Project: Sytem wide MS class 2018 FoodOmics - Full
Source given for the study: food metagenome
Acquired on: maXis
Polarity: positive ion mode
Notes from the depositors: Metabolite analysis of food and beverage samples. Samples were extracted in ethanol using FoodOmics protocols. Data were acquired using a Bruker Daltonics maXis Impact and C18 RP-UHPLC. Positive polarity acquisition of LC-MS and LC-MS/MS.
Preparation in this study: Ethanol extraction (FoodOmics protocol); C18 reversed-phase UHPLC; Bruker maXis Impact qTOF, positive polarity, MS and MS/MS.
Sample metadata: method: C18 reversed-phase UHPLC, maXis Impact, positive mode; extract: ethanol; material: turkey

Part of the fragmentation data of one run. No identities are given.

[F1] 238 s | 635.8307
ProductMz | int
110.0685 | 53
129.0995 | 39
183.1438 | 37
199.1032 | 33
226.1506 | 74
315.1959 | 100
320.1891 | 54
325.1794 | 56
429.2390 | 42
588.2805 | 51

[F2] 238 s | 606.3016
ProductMz | int
187.1395 | 38
199.1023 | 48
215.1353 | 25
227.0975 | 95
284.1181 | 15
310.1310 | 36
328.1421 | 100
329.1453 | 17
441.2246 | 24
606.3004 | 32

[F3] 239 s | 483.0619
ProductMz | int
290.9993 | 29
325.9433 | 100
326.9457 | 21
332.0256 | 39
347.0476 | 87
348.0543 | 51
349.0462 | 19
383.0006 | 41
426.0047 | 18
483.0619 | 90

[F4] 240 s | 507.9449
ProductMz | int
84.0801 | 16
86.0951 | 52
120.0777 | 52
129.0991 | 100
187.1391 | 22
199.1755 | 26
215.1313 | 16
233.1582 | 17
244.1238 | 14
345.1355 | 15

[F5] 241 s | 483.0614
ProductMz | int
227.0988 | 14
291.0012 | 30
325.9430 | 81
332.0241 | 30
347.0468 | 100
348.0537 | 52
349.0454 | 20
383.0011 | 39
426.0097 | 15
483.0611 | 95

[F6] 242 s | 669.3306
ProductMz | int
185.0871 | 11
213.0821 | 32
229.1483 | 42
310.0904 | 6
328.1060 | 100
329.1084 | 14
342.2290 | 6
413.1944 | 12
441.1886 | 28
669.3253 | 7

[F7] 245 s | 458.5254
ProductMz | int
110.0681 | 49
129.0978 | 61
130.0613 | 71
156.0717 | 100
159.0866 | 76
169.0703 | 38
170.0557 | 69
199.0829 | 25
325.1227 | 23
342.1459 | 26

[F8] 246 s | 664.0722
ProductMz | int
86.0950 | 16
120.0773 | 100
129.0991 | 14
173.1223 | 26
176.1015 | 24
185.1608 | 9
201.1181 | 13
221.1214 | 34
231.1054 | 14
249.1181 | 20

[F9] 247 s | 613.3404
ProductMz | int
86.0943 | 36
187.1383 | 72
197.1230 | 26
215.1326 | 51
324.1841 | 32
407.2182 | 100
408.2207 | 20
425.2291 | 80
426.2307 | 19
520.3032 | 20

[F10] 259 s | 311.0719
ProductMz | int
92.0471 | 9
108.0414 | 36
154.0563 | 13
155.0639 | 8
156.0065 | 39
156.0720 | 100
173.0528 | 8
218.0157 | 7
245.0967 | 12
311.0723 | 22

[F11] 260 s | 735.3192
ProductMz | int
199.0845 | 36
227.0789 | 31
356.1182 | 59
439.1527 | 73
440.1545 | 21
457.1617 | 100
458.1668 | 28
552.2328 | 35
570.2433 | 43
735.3189 | 74

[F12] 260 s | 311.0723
ProductMz | int
92.0475 | 9
108.0414 | 41
154.0564 | 13
155.0632 | 7
156.0067 | 32
156.0721 | 100
173.0531 | 8
218.0166 | 7
245.0961 | 11
311.0721 | 13
